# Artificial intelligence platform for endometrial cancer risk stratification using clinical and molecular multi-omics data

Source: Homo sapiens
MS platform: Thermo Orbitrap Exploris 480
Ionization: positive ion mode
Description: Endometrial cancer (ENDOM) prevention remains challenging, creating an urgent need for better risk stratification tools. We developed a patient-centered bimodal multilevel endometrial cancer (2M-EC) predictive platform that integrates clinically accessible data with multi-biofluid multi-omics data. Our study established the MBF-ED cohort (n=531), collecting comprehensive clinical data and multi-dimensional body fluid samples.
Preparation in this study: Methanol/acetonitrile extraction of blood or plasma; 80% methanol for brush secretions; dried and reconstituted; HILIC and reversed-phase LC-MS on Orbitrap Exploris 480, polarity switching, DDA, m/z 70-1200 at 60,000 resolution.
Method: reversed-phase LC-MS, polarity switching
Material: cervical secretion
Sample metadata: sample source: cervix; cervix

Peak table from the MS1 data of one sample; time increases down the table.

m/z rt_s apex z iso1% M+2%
439.226 210 6.3e5 - - -
431.214 210 6.2e5 - - -
496.075 210 5.0e5 - - -
86.060 211 1.7e6 - - -
357.222 211 1.6e6 2 45 -
182.079 211 1.2e6 - - -
451.714 211 9.3e5 2 60 -
421.895 211 8.9e5 3 80 -
540.312 211 7.6e5 3 85 -
238.483 211 5.9e5 - - -
275.111 211 5.1e5 - - -
604.280 211 4.9e5 - - -
503.276 211 4.9e5 - - -
440.748 212 3.8e6 2 46 -
364.170 212 1.3e6 2 30 -
441.722 212 1.2e6 - - -
415.148 212 9.5e5 - - -
588.626 212 7.5e5 3 95 -
214.051 212 7.4e5 - - -
268.152 212 7.2e5 - - -
144.066 212 6.3e5 - - -
632.339 212 5.9e5 2 56 -
405.711 212 5.0e5 2 59 -
441.973 212 8.0e5 - - -
412.998 212 7.2e5 - - -
388.213 212 6.8e5 3 67 -
581.815 212 5.7e5 2 57 -
80.050 213 1.8e6 - - -
471.778 213 1.7e6 2 45 -
510.672 213 1.0e6 - - -
314.855 213 9.7e5 3 62 -
276.135 213 8.2e5 - - -
510.873 213 7.9e5 - - -
510.472 213 7.0e5 - - -
524.283 213 6.4e5 - - -
682.378 213 6.2e5 - - -
114.947 213 5.8e5 - - -
397.206 213 5.1e5 - - -
529.244 213 4.9e5 - - -
350.870 214 1.7e6 3 71 -
195.113 214 1.0e6 - - -
540.260 214 9.1e5 - - -
719.676 214 7.7e5 3 109 -
540.008 214 7.4e5 2 73 -
525.801 214 1.3e6 2 52 -
306.145 214 9.0e5 - - -
340.196 214 6.6e5 - - -
478.775 214 6.5e5 - - -
272.147 214 6.1e5 - - -
425.561 214 5.1e5 - - -
423.188 214 4.9e5 - - -
239.149 215 2.5e6 1 14 -
673.964 215 1.1e6 3 94 -
427.447 215 7.4e5 - - -
534.290 215 7.4e5 - - -
505.975 215 6.9e5 - - -
576.755 215 6.4e5 - - -
505.725 215 5.9e5 2 86 -
335.161 215 5.2e5 - - -
370.701 216 2.5e6 2 33 -
241.466 216 7.1e5 3 42 -
360.236 216 6.1e5 - - -
427.046 216 5.8e5 - - -
527.786 216 2.2e6 2 56 -
450.915 216 1.3e6 3 61 -
427.247 216 8.6e5 - - -
338.254 216 6.0e5 - - -
281.034 216 5.4e5 - - -
594.252 216 5.0e5 - - -
465.258 217 1.6e6 2 43 -
251.137 217 1.3e6 - - -
510.286 217 1.1e6 2 56 -
674.347 217 7.5e5 1 40 -
751.067 217 7.5e5 3 128 -
277.213 217 6.4e5 - - -
446.860 217 6.4e5 - - -
574.130 217 5.0e5 - - -
116.071 218 1.5e6 - - -
539.984 218 9.0e5 3 96 -
310.508 218 7.5e5 3 60 -
366.219 218 7.5e5 - - -
404.991 218 6.5e5 - - -
421.256 218 5.7e5 - - -
447.061 218 5.4e5 - - -
559.687 218 1.6e6 - - -
559.486 218 1.4e6 - - -
699.105 218 1.1e6 2 77 -
423.212 218 1.1e6 - - -
559.286 218 1.0e6 - - -
698.855 218 9.0e5 2 120 -
466.406 218 8.8e5 - - -
559.887 218 8.2e5 - - -
469.271 218 5.7e5 - - -
250.202 219 2.1e6 1 15 -
435.916 219 1.5e6 3 70 -
653.370 219 1.1e6 2 54 -
346.727 219 9.3e5 - - -
435.749 219 8.9e5 - - -
695.005 219 8.9e5 - - -
466.239 219 7.4e5 3 137 -
